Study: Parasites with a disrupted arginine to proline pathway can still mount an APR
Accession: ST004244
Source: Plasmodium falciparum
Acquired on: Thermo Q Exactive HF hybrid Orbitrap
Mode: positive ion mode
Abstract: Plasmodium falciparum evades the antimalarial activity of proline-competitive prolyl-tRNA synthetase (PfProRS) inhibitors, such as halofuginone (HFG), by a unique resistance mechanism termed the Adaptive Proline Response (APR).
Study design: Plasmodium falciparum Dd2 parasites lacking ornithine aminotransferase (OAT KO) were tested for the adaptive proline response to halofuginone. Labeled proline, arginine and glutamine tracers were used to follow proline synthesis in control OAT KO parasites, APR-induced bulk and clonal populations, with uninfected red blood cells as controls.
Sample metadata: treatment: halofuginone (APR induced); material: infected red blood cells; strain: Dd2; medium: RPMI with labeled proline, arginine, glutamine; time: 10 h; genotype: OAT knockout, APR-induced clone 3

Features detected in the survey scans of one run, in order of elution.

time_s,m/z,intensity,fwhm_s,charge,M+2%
772,74.096,1.5e6,2,-,-
772,141.959,3.1e6,6,-,-
772,100.076,2.8e6,2,-,-
772,141.000,8.2e5,2,-,-
772,146.980,5.3e5,4,-,-
772,197.173,3.8e5,3,1,-
772,74.096,1.5e6,3,-,-
772,144.982,1.2e6,3,-,-
772,159.969,6.6e5,6,-,-
773,125.986,1.5e6,4,-,-
773,167.013,6.0e5,4,-,-
773,118.086,1.2e6,2,-,-
773,129.139,6.9e5,2,-,-
773,118.065,5.5e5,5,-,-
773,74.096,1.6e6,1,-,-
774,187.225,1.3e6,1,-,-
774,124.087,4.6e5,2,-,-
775,74.096,1.5e6,1,-,-
775,100.076,2.9e6,4,-,-
775,118.086,1.3e6,2,-,-
775,130.159,8.6e5,4,-,-
775,129.139,7.5e5,2,-,-
775,102.128,6.0e5,6,-,-
776,100.076,2.8e6,2,-,-
776,182.985,1.9e6,3,-,-
776,84.960,6.4e5,3,-,-
776,141.000,7.2e5,3,-,-
776,197.173,4.0e5,7,-,-
777,74.096,1.5e6,3,-,-
777,130.159,8.3e5,1,-,-
777,129.139,7.8e5,3,-,-
777,167.013,6.3e5,3,-,-
777,124.087,4.7e5,4,-,-
777,118.065,5.0e5,2,-,-
777,141.959,3.3e6,6,1,5
777,182.985,2.2e6,3,-,-
777,144.982,1.3e6,5,-,-
777,146.980,5.8e5,6,-,-
777,159.969,5.5e5,2,-,-
778,141.000,7.9e5,2,-,-
778,187.225,1.3e6,2,-,-
778,118.065,5.6e5,3,-,-
779,84.960,6.3e5,5,-,-
779,130.159,7.9e5,2,-,-
779,100.076,3.0e6,2,-,-
779,124.087,4.3e5,2,-,-
780,216.085,1.4e6,8,-,-
780,141.000,7.5e5,2,-,-
781,118.065,5.6e5,2,-,-
781,187.225,1.8e6,3,-,-
781,125.986,1.7e6,3,-,-
781,118.086,1.3e6,6,-,-
781,172.133,1.2e6,12,-,-
781,130.159,9.1e5,2,-,-
781,129.139,8.2e5,5,-,-
781,167.013,6.1e5,4,-,-
781,124.087,4.9e5,3,-,-
781,118.065,5.3e5,1,-,-
781,100.076,2.8e6,1,-,-
782,74.096,1.5e6,6,-,-
782,130.159,7.8e5,2,-,-
782,100.076,2.8e6,2,-,-
782,182.985,1.2e6,2,-,-
782,84.960,6.3e5,2,-,-
782,141.959,1.7e6,2,-,-
782,216.085,1.4e6,2,-,-
782,130.159,8.0e5,2,-,-
782,118.065,5.7e5,6,-,-
783,187.225,1.6e6,3,-,-
783,124.087,4.2e5,1,-,-
784,118.086,1.3e6,3,-,-
784,167.013,4.9e5,2,-,-
784,184.073,4.6e5,2,-,-
784,147.168,8.8e5,1,-,-
784,130.159,8.1e5,2,-,-
784,102.128,5.5e5,1,-,-
785,141.000,8.6e5,8,-,-
785,141.959,3.4e6,2,-,-
785,182.985,2.2e6,1,-,-
785,144.982,1.1e6,5,-,-
785,146.980,4.5e5,2,-,-
785,129.139,6.4e5,2,-,-
785,102.128,5.5e5,1,-,-
786,100.076,3.0e6,3,-,-
786,216.085,1.6e6,7,-,-
786,199.189,4.5e5,1,-,-
786,129.139,7.2e5,1,-,-
786,184.073,4.9e5,3,-,-
786,182.985,1.6e6,2,-,-
786,144.982,1.2e6,3,-,-
786,130.159,8.2e5,2,-,-
786,102.128,5.3e5,1,-,-
787,172.133,9.0e5,2,-,-
787,158.027,2.4e6,9,-,-
787,147.168,8.8e5,3,-,-
787,84.960,6.1e5,3,-,-
787,102.128,5.1e5,1,-,-
788,100.076,2.9e6,2,-,-
788,141.959,2.7e6,3,-,-
788,182.985,2.0e6,2,-,-
788,144.982,1.1e6,1,-,-
788,74.096,1.5e6,4,-,-
788,197.173,3.7e5,2,-,-
789,187.225,1.6e6,2,-,-
789,118.086,1.2e6,2,-,-
789,144.982,9.9e5,2,-,-
789,146.980,5.5e5,6,-,-
790,118.065,5.6e5,4,-,-
790,100.076,2.9e6,1,-,-
790,184.073,4.1e5,2,-,-
790,102.128,5.6e5,2,-,-
790,118.086,1.3e6,3,-,-
790,129.139,6.4e5,4,-,-
790,167.013,4.9e5,3,-,-
791,214.093,4.6e5,1,-,-
791,141.959,3.2e6,2,-,-
791,182.985,2.2e6,2,-,-
791,144.982,1.2e6,1,-,-
791,184.073,4.0e5,1,-,-
791,172.133,1.1e6,7,-,-
791,118.065,5.2e5,1,-,-
791,125.986,1.5e6,6,-,-
791,74.096,1.5e6,2,-,-
791,187.225,1.4e6,2,-,-
792,158.027,2.3e6,1,-,-
792,146.980,5.5e5,1,-,-
792,167.013,5.1e5,1,-,-
792,184.073,4.3e5,5,-,-
792,187.225,1.6e6,6,-,-
792,184.986,4.2e5,3,-,-
793,167.013,5.4e5,3,-,-
793,158.027,2.2e6,3,-,-
793,144.982,1.3e6,4,-,-
793,118.086,1.2e6,1,-,-
793,84.960,6.1e5,5,-,-
793,182.985,2.7e6,3,-,-
793,146.980,6.4e5,2,-,-
793,118.065,5.7e5,3,-,-
793,124.087,4.6e5,3,-,-
794,118.086,1.3e6,4,-,-
794,130.159,8.7e5,7,-,-
794,102.128,5.7e5,1,-,-
794,129.139,6.0e5,9,-,-
795,197.173,3.8e5,2,1,-
795,102.128,5.7e5,3,-,-
795,167.013,4.7e5,4,-,-
795,124.087,4.3e5,2,-,-
795,182.985,3.3e6,2,-,-
796,74.096,1.6e6,3,-,-
796,159.969,9.9e5,5,-,-
796,184.986,6.0e5,3,-,-
796,113.964,4.2e5,4,-,-
796,182.985,3.2e6,1,-,-
796,144.982,1.7e6,2,-,-
796,146.980,7.7e5,7,-,-
797,197.173,4.1e5,2,-,-
797,100.076,2.8e6,2,-,-
797,118.065,5.0e5,2,-,-
798,100.076,2.9e6,8,-,-
798,144.982,1.6e6,2,-,-
798,102.128,5.7e5,1,-,-
798,124.087,4.1e5,1,-,-
798,125.986,1.4e6,3,-,-
798,167.013,5.2e5,4,-,-
799,184.986,5.9e5,2,-,-
799,113.964,5.0e5,3,1,-
799,158.027,2.3e6,8,-,-
799,216.085,1.5e6,11,-,-
799,197.173,4.1e5,4,-,-
800,118.065,5.4e5,2,-,-
800,187.225,1.3e6,2,-,-
800,141.000,8.6e5,3,-,-
801,118.065,5.6e5,2,-,-
801,74.096,1.4e6,3,-,-
801,214.093,6.3e5,1,-,-
802,167.013,5.2e5,2,-,-
802,130.159,8.5e5,4,-,-
802,129.139,5.7e5,3,-,-
802,102.128,5.4e5,2,-,-
802,118.086,1.2e6,6,-,-
802,187.225,1.7e6,3,-,-
802,125.986,1.5e6,6,-,-
802,113.964,4.4e5,1,-,-
803,279.093,1.8e6,109,-,-
803,118.065,5.8e5,6,-,-
803,124.087,4.1e5,5,-,-
803,216.085,1.4e6,2,-,-
803,159.969,9.7e5,2,-,-
803,113.964,5.5e5,1,-,-
803,97.969,5.1e5,2,-,-
804,144.982,1.5e6,4,-,-
804,197.173,4.1e5,2,-,-
804,100.076,2.7e6,2,-,-
804,144.982,1.8e6,2,-,-
804,287.888,5.0e5,2,-,-
805,100.076,2.9e6,2,-,-
805,146.980,7.5e5,5,-,-
805,84.960,5.9e5,4,-,-
805,184.986,7.7e5,3,1,38
805,113.964,6.4e5,1,-,-
